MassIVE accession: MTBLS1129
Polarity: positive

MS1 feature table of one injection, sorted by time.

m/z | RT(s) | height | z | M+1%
77.039 | 331 | 3.5e3 | - | -
272.933 | 331 | 1.1e4 | - | -
473.204 | 331 | 2.5e3 | - | -
539.208 | 331 | 1.3e4 | 1 | 23
239.966 | 332 | 1.2e4 | - | -
531.264 | 333 | 3.8e3 | - | -
149.081 | 333 | 3.1e3 | - | -
258.278 | 333 | 4.7e3 | 1 | 20
318.299 | 334 | 4.7e3 | 1 | 22
258.281 | 334 | 4.6e3 | 1 | 21
217.104 | 335 | 3.1e3 | - | -
229.139 | 335 | 3.0e3 | - | -
627.533 | 336 | 5.0e3 | - | -
73.532 | 336 | 3.7e3 | - | -
176.554 | 336 | 3.2e3 | - | -
455.383 | 336 | 1.4e4 | 1 | 27
382.316 | 337 | 9.8e3 | 1 | 22
375.211 | 337 | 2.8e3 | - | -
175.132 | 337 | 5.7e3 | - | -
149.059 | 337 | 4.7e3 | - | -
257.979 | 337 | 4.4e3 | - | -
353.078 | 337 | 3.3e3 | - | -
217.101 | 337 | 2.9e3 | - | -
321.131 | 338 | 9.4e3 | 1 | 21
169.044 | 338 | 5.5e3 | - | -
247.891 | 339 | 2.5e3 | - | -
236.999 | 340 | 3.1e3 | - | -
272.933 | 341 | 1.1e4 | - | -
350.254 | 341 | 6.1e3 | 1 | 28
384.294 | 341 | 3.3e3 | 1 | 22
217.104 | 342 | 3.1e3 | - | -
125.087 | 342 | 2.9e3 | - | -
446.310 | 342 | 2.8e3 | 1 | 32
149.081 | 342 | 3.4e3 | - | -
241.175 | 342 | 2.7e3 | - | -
229.269 | 343 | 2.8e3 | - | -
316.321 | 343 | 3.1e3 | - | -
272.936 | 344 | 1.0e4 | - | -
441.208 | 345 | 2.6e3 | - | -
300.289 | 345 | 3.7e3 | - | -
478.291 | 345 | 9.8e3 | 1 | 25
337.272 | 345 | 4.5e3 | - | -
149.059 | 345 | 3.7e3 | - | -
370.350 | 345 | 3.6e3 | - | -
125.087 | 346 | 2.8e3 | - | -
147.034 | 346 | 2.7e3 | - | -
272.933 | 346 | 1.0e4 | - | -
225.911 | 346 | 4.0e3 | - | -
237.002 | 346 | 2.6e3 | - | -
282.903 | 348 | 5.2e3 | - | -
242.282 | 348 | 9.4e3 | 1 | 15
229.142 | 348 | 3.2e3 | - | -
494.322 | 348 | 5.5e3 | 1 | 25
257.975 | 349 | 4.2e3 | - | -
703.574 | 349 | 2.7e3 | - | -
372.311 | 350 | 1.4e4 | 1 | 21
255.193 | 350 | 1.2e4 | 1 | 14
790.555 | 350 | 3.8e3 | - | -
373.310 | 350 | 3.6e3 | - | -
261.110 | 350 | 2.6e3 | - | -
258.278 | 350 | 7.9e3 | - | -
304.300 | 351 | 1.1e4 | 1 | 22
215.924 | 351 | 2.8e3 | - | -
61.008 | 351 | 6.9e3 | - | -
343.245 | 352 | 2.1e4 | 1 | 17
527.131 | 352 | 1.3e4 | 1 | 20
321.262 | 352 | 1.2e4 | - | -
217.104 | 352 | 3.9e3 | - | -
265.216 | 352 | 3.5e3 | - | -
325.197 | 352 | 3.2e3 | - | -
277.236 | 352 | 2.9e3 | 1 | 23
511.158 | 352 | 1.8e4 | 1 | 24
219.896 | 352 | 3.4e3 | - | -
302.214 | 352 | 5.4e3 | 1 | 20
603.533 | 352 | 3.9e3 | - | -
165.044 | 352 | 3.0e3 | 2 | 30
526.294 | 353 | 7.8e3 | 1 | 27
703.579 | 353 | 2.8e3 | - | -
149.081 | 353 | 3.5e3 | - | -
270.622 | 354 | 3.7e3 | - | -
414.756 | 354 | 2.6e3 | - | -
494.326 | 354 | 2.5e3 | - | -
415.353 | 354 | 1.9e4 | 1 | 24
520.339 | 354 | 9.0e3 | 1 | 27
361.272 | 354 | 8.1e3 | 1 | 29
479.185 | 354 | 2.5e3 | - | -
524.272 | 355 | 3.5e3 | 1 | 27
540.236 | 355 | 3.5e3 | 1 | 28
229.139 | 355 | 3.3e3 | - | -
497.197 | 355 | 3.2e3 | 1 | 29
245.914 | 355 | 2.7e3 | - | -
261.110 | 355 | 2.9e3 | - | -
291.646 | 355 | 2.7e3 | - | -
544.339 | 356 | 8.1e3 | 1 | 31
291.196 | 356 | 5.6e3 | - | -
282.907 | 357 | 4.6e3 | - | -
219.899 | 357 | 2.9e3 | - | -
442.355 | 357 | 2.6e3 | - | -
482.324 | 358 | 2.8e3 | - | -
249.918 | 358 | 2.6e3 | - | -
125.086 | 358 | 3.6e3 | - | -
526.291 | 358 | 1.7e4 | 1 | 26
266.935 | 358 | 2.5e3 | - | -
398.325 | 359 | 1.9e4 | 1 | 22
302.213 | 359 | 7.4e3 | 1 | 18
217.101 | 359 | 3.6e3 | - | -
568.340 | 360 | 6.9e3 | 1 | 35
524.269 | 360 | 6.8e3 | 1 | 25
479.187 | 360 | 6.1e3 | 1 | 25
540.241 | 360 | 5.0e3 | 1 | 29
497.197 | 360 | 4.6e3 | 1 | 25
270.622 | 360 | 5.3e3 | 2 | 31
478.291 | 360 | 4.1e3 | 1 | 30
88.953 | 361 | 1.8e4 | - | -
316.054 | 361 | 1.0e4 | - | -
318.878 | 361 | 9.6e3 | - | -
101.951 | 361 | 8.8e3 | - | -
231.907 | 361 | 8.2e3 | - | -
77.038 | 361 | 3.8e3 | - | -
604.292 | 361 | 4.7e3 | 1 | 31
279.647 | 361 | 1.5e4 | 2 | 31
291.646 | 361 | 9.2e3 | 2 | 34
542.319 | 361 | 6.0e3 | 1 | 30
457.398 | 362 | 1.5e4 | 1 | 27
236.999 | 362 | 2.8e3 | - | -
321.620 | 362 | 2.7e3 | - | -
370.355 | 362 | 4.5e3 | - | -
327.076 | 362 | 4.4e3 | 1 | 21
437.190 | 362 | 3.3e3 | - | -
229.139 | 362 | 3.1e3 | - | -
282.903 | 363 | 4.8e3 | - | -
354.282 | 363 | 3.4e3 | - | -
219.900 | 364 | 2.6e3 | - | -
219.896 | 364 | 2.6e3 | - | -
435.284 | 364 | 3.3e3 | - | -
369.350 | 364 | 1.6e4 | - | -
289.153 | 365 | 3.2e3 | - | -
257.975 | 365 | 3.8e3 | - | -
245.914 | 365 | 2.6e3 | - | -
282.907 | 366 | 4.7e3 | - | -
218.151 | 366 | 4.2e3 | - | -
330.336 | 367 | 1.6e4 | 1 | 20
229.139 | 367 | 3.6e3 | - | -
448.340 | 367 | 7.1e3 | 1 | 30
185.115 | 367 | 5.4e3 | - | -
217.104 | 367 | 3.9e3 | - | -
235.169 | 367 | 3.9e3 | - | -
266.929 | 368 | 2.5e3 | - | -
528.307 | 368 | 4.2e3 | 1 | 31
424.342 | 369 | 1.8e4 | 1 | 26
332.333 | 369 | 3.5e3 | 1 | 22
370.357 | 369 | 4.4e3 | - | -
365.133 | 369 | 3.0e3 | - | -
606.553 | 369 | 2.8e3 | - | -
261.110 | 369 | 2.7e3 | - | -
365.139 | 370 | 3.1e3 | - | -
231.907 | 370 | 5.4e3 | - | -
267.648 | 370 | 9.6e3 | - | -
169.045 | 370 | 5.0e3 | - | -
518.320 | 370 | 4.8e3 | 1 | 31
301.075 | 370 | 3.9e3 | - | -
279.229 | 371 | 1.2e4 | 1 | 20
580.289 | 371 | 3.4e3 | 1 | 30
291.231 | 371 | 3.5e3 | 1 | 27
340.292 | 372 | 3.6e3 | - | -
259.631 | 372 | 5.0e3 | 2 | 28
518.254 | 372 | 3.8e3 | - | -
475.210 | 372 | 3.7e3 | - | -
522.354 | 373 | 1.1e4 | 1 | 24
502.289 | 373 | 4.7e3 | 1 | 27
475.216 | 373 | 3.2e3 | - | -
473.326 | 373 | 2.9e3 | 2 | 52
339.288 | 373 | 1.7e4 | - | -
125.085 | 373 | 3.7e3 | - | -
884.590 | 373 | 6.3e3 | 1 | 41
451.313 | 373 | 3.9e3 | 2 | 51
429.300 | 374 | 2.9e3 | 2 | 46
840.564 | 374 | 1.8e4 | 1 | 42
257.975 | 374 | 3.6e3 | - | -
354.286 | 374 | 3.3e3 | - | -
332.330 | 375 | 8.2e3 | 1 | 25
845.523 | 375 | 2.8e3 | - | -
303.230 | 375 | 2.5e3 | - | -
801.495 | 375 | 7.2e3 | 1 | 44
546.354 | 376 | 6.4e3 | 1 | 28
773.443 | 376 | 3.1e3 | 1 | 39
735.484 | 376 | 2.6e3 | - | -
231.907 | 376 | 5.2e3 | - | -
297.260 | 376 | 2.8e3 | - | -
336.309 | 377 | 6.3e3 | - | -
401.286 | 377 | 4.6e3 | 1 | 22
291.251 | 377 | 1.8e4 | 1 | 15
316.230 | 377 | 1.0e4 | 1 | 19
691.461 | 377 | 6.2e3 | - | -
329.209 | 377 | 4.5e3 | 1 | 21
229.142 | 377 | 3.3e3 | - | -
454.291 | 377 | 1.4e4 | 1 | 21
729.417 | 377 | 5.4e3 | 1 | 37
708.756 | 377 | 5.4e3 | - | -
380.335 | 377 | 3.9e3 | 1 | 27
530.322 | 377 | 3.2e3 | - | -
352.305 | 377 | 2.9e3 | 1 | 23
215.924 | 378 | 2.6e3 | - | -
664.721 | 378 | 1.3e4 | - | -
685.391 | 378 | 7.9e3 | 1 | 34
692.485 | 378 | 3.7e3 | 1 | 35
647.436 | 378 | 9.6e3 | - | -
597.282 | 379 | 9.6e3 | - | -
343.194 | 379 | 3.5e3 | 2 | 35
289.177 | 379 | 3.0e3 | 2 | 44
309.624 | 379 | 1.7e4 | 2 | 29
603.408 | 379 | 1.5e4 | - | -
515.311 | 379 | 7.4e3 | 2 | 55
496.740 | 379 | 7.1e3 | - | -
564.311 | 379 | 5.8e3 | 1 | 35
301.634 | 379 | 5.6e3 | 2 | 41
459.247 | 379 | 4.4e3 | - | -
280.170 | 379 | 3.4e3 | - | -
318.624 | 379 | 3.4e3 | - | -
318.118 | 379 | 2.7e3 | - | -
602.272 | 379 | 2.6e3 | - | -
641.363 | 379 | 1.0e4 | 1 | 31
648.457 | 379 | 5.1e3 | 1 | 30
321.181 | 379 | 3.6e3 | 2 | 43
604.436 | 380 | 6.5e3 | - | -
277.154 | 380 | 5.1e3 | - | -
559.382 | 381 | 2.1e4 | - | -
597.337 | 381 | 1.2e4 | 1 | 29
299.168 | 381 | 4.8e3 | 2 | 34
257.975 | 381 | 3.3e3 | - | -
523.359 | 381 | 3.1e3 | - | -
532.618 | 381 | 2.1e4 | - | -
553.310 | 381 | 1.3e4 | 1 | 25
280.653 | 381 | 2.5e3 | - | -
217.107 | 382 | 3.8e3 | - | -
233.190 | 382 | 3.1e3 | - | -
255.140 | 382 | 2.7e3 | - | -
399.249 | 382 | 1.8e4 | - | -
488.583 | 382 | 1.0e4 | - | -
516.383 | 382 | 1.0e4 | 1 | 26
509.285 | 382 | 9.9e3 | 1 | 27
402.354 | 382 | 9.8e3 | 1 | 22
493.540 | 382 | 2.6e3 | - | -
271.154 | 383 | 9.8e3 | - | -
465.259 | 383 | 7.6e3 | 1 | 24
437.199 | 383 | 6.4e3 | 1 | 24
315.179 | 383 | 5.0e3 | - | -
359.205 | 383 | 2.5e3 | - | -
118.065 | 383 | 1.6e4 | - | -
435.306 | 383 | 7.4e3 | 2 | 51
384.287 | 383 | 5.7e3 | - | -
449.502 | 383 | 4.8e3 | - | -
121.064 | 383 | 3.0e3 | - | -
472.359 | 383 | 1.3e4 | 1 | 26
405.464 | 383 | 7.1e3 | - | -
356.279 | 383 | 6.0e3 | 1 | 24
257.979 | 383 | 3.3e3 | - | -
377.209 | 384 | 4.3e3 | 1 | 31
429.337 | 384 | 2.7e3 | - | -
227.127 | 384 | 3.0e3 | - | -
463.264 | 384 | 2.6e3 | - | -
530.322 | 384 | 4.9e3 | - | -
666.473 | 385 | 2.6e3 | - | -
125.086 | 386 | 3.8e3 | - | -
316.230 | 386 | 1.6e4 | - | -
218.151 | 386 | 3.4e3 | - | -
480.307 | 387 | 2.0e4 | 1 | 22
217.101 | 387 | 4.7e3 | - | -
266.935 | 387 | 2.5e3 | - | -
167.549 | 387 | 3.3e3 | - | -
339.288 | 387 | 2.8e3 | - | -
413.266 | 387 | 2.7e3 | - | -
284.330 | 387 | 1.2e4 | 1 | 20
475.412 | 387 | 3.8e3 | 1 | 28
125.083 | 387 | 3.8e3 | - | -
257.979 | 388 | 3.0e3 | - | -
280.653 | 389 | 1.9e4 | 2 | 30
544.336 | 389 | 1.1e4 | 1 | 25
606.307 | 389 | 6.0e3 | 1 | 31
322.631 | 389 | 3.5e3 | 2 | 36
271.154 | 389 | 2.6e3 | - | -
255.942 | 389 | 1.3e4 | - | -
372.346 | 389 | 6.0e3 | 1 | 25
460.277 | 389 | 5.2e3 | 1 | 25
82.015 | 389 | 3.5e3 | - | -
504.344 | 389 | 2.5e3 | - | -
482.361 | 389 | 5.5e3 | - | -
524.297 | 389 | 5.5e3 | 1 | 28
217.104 | 389 | 5.2e3 | - | -
238.627 | 389 | 4.7e3 | - | -
476.243 | 389 | 3.5e3 | - | -
257.975 | 389 | 3.1e3 | - | -
480.341 | 390 | 1.4e4 | 1 | 24
530.322 | 390 | 1.1e4 | 1 | 31
445.332 | 390 | 6.1e3 | - | -
88.953 | 391 | 1.9e4 | - | -
318.879 | 391 | 1.1e4 | - | -
345.884 | 391 | 8.7e3 | - | -
231.908 | 391 | 7.7e3 | - | -
280.097 | 391 | 7.1e3 | - | -
100.113 | 391 | 4.7e3 | - | -
77.039 | 391 | 4.2e3 | - | -
361.869 | 391 | 2.6e3 | - | -
249.918 | 391 | 2.5e3 | - | -
453.163 | 391 | 2.5e3 | - | -
255.945 | 391 | 1.5e4 | - | -
229.139 | 391 | 3.6e3 | - | -
572.367 | 392 | 2.9e3 | 1 | 32
300.991 | 392 | 8.3e3 | - | -
363.318 | 392 | 4.4e3 | 1 | 27
428.334 | 392 | 3.3e3 | - | -
413.271 | 392 | 2.8e3 | - | -
806.567 | 392 | 2.6e3 | - | -
301.140 | 393 | 8.1e3 | 1 | 18
399.175 | 393 | 6.6e3 | 1 | 20
298.346 | 393 | 6.9e3 | 1 | 23
280.657 | 393 | 6.1e3 | - | -
508.303 | 393 | 4.9e3 | - | -
367.284 | 393 | 3.2e3 | 1 | 24
411.093 | 394 | 2.1e4 | 1 | 29
257.979 | 394 | 3.1e3 | - | -
445.332 | 394 | 4.4e3 | - | -
257.975 | 394 | 3.0e3 | - | -
261.130 | 394 | 2.9e3 | - | -
510.354 | 395 | 4.0e3 | 1 | 30
452.371 | 396 | 3.2e3 | 1 | 32
359.240 | 397 | 2.7e3 | - | -
326.375 | 397 | 4.2e3 | 1 | 34
273.914 | 397 | 3.6e3 | - | -
437.191 | 397 | 3.3e3 | - | -
824.534 | 397 | 3.1e3 | 1 | 40
326.379 | 397 | 4.9e3 | 1 | 29
486.290 | 397 | 3.8e3 | - | -
251.636 | 397 | 3.2e3 | - | -
370.355 | 397 | 3.2e3 | - | -
365.139 | 397 | 2.9e3 | - | -
606.550 | 397 | 2.7e3 | - | -
459.217 | 398 | 2.9e3 | - | -
502.262 | 398 | 2.5e3 | - | -
218.148 | 398 | 3.0e3 | - | -
273.917 | 398 | 3.8e3 | - | -
508.376 | 399 | 6.5e3 | 1 | 28
548.371 | 399 | 3.0e3 | 1 | 32
506.357 | 399 | 2.9e3 | 1 | 30
266.935 | 399 | 2.6e3 | - | -
440.408 | 399 | 1.2e4 | 1 | 29
780.509 | 399 | 5.7e3 | 1 | 41
216.950 | 399 | 2.6e3 | - | -
854.574 | 399 | 2.6e3 | 1 | 50
261.130 | 399 | 3.6e3 | - | -
365.133 | 399 | 2.5e3 | - | -
217.104 | 400 | 6.1e3 | - | -
297.240 | 400 | 4.8e3 | - | -
229.139 | 400 | 3.7e3 | - | -
341.266 | 400 | 3.4e3 | - | -
736.483 | 400 | 8.0e3 | 1 | 41
810.594 | 400 | 4.1e3 | - | -
413.262 | 401 | 3.3e3 | - | -
510.354 | 401 | 8.6e3 | 1 | 24
766.529 | 402 | 5.1e3 | - | -
368.353 | 402 | 4.2e3 | - | -
692.458 | 402 | 7.1e3 | 1 | 37
239.966 | 402 | 8.6e3 | - | -
722.503 | 402 | 7.4e3 | 1 | 39
810.597 | 402 | 4.2e3 | - | -
350.325 | 403 | 1.3e4 | 1 | 22
394.350 | 403 | 4.6e3 | - | -
311.277 | 403 | 3.3e3 | 1 | 21
343.222 | 403 | 6.1e3 | 1 | 27
251.636 | 403 | 3.2e3 | - | -
389.220 | 403 | 2.9e3 | - | -
366.321 | 403 | 2.8e3 | 1 | 26
151.096 | 403 | 5.8e3 | - | -
486.291 | 404 | 2.9e3 | - | -
678.477 | 404 | 8.3e3 | 1 | 37
228.233 | 404 | 7.0e3 | - | -
360.361 | 404 | 4.0e3 | 1 | 26
437.188 | 404 | 3.4e3 | - | -
648.430 | 404 | 6.2e3 | 1 | 33
609.342 | 404 | 3.6e3 | 1 | 37
634.450 | 405 | 9.6e3 | 1 | 33
125.083 | 405 | 5.0e3 | - | -
606.556 | 405 | 2.5e3 | 1 | 29
604.405 | 406 | 6.0e3 | 1 | 30
590.425 | 406 | 1.1e4 | 1 | 30
354.283 | 406 | 3.2e3 | - | -
256.954 | 406 | 3.0e3 | - | -
371.764 | 407 | 3.6e3 | - | -
546.399 | 408 | 1.0e4 | 1 | 33
266.935 | 408 | 2.9e3 | - | -
445.337 | 408 | 3.4e3 | - | -
551.351 | 408 | 2.7e3 | 1 | 43
236.999 | 408 | 2.5e3 | - | -
560.380 | 408 | 5.2e3 | 1 | 29
507.328 | 408 | 4.9e3 | 1 | 29
226.157 | 409 | 2.5e3 | - | -
421.270 | 409 | 8.0e3 | - | -
502.373 | 409 | 7.2e3 | 1 | 30
358.197 | 409 | 1.5e4 | - | -
463.301 | 409 | 6.0e3 | - | -
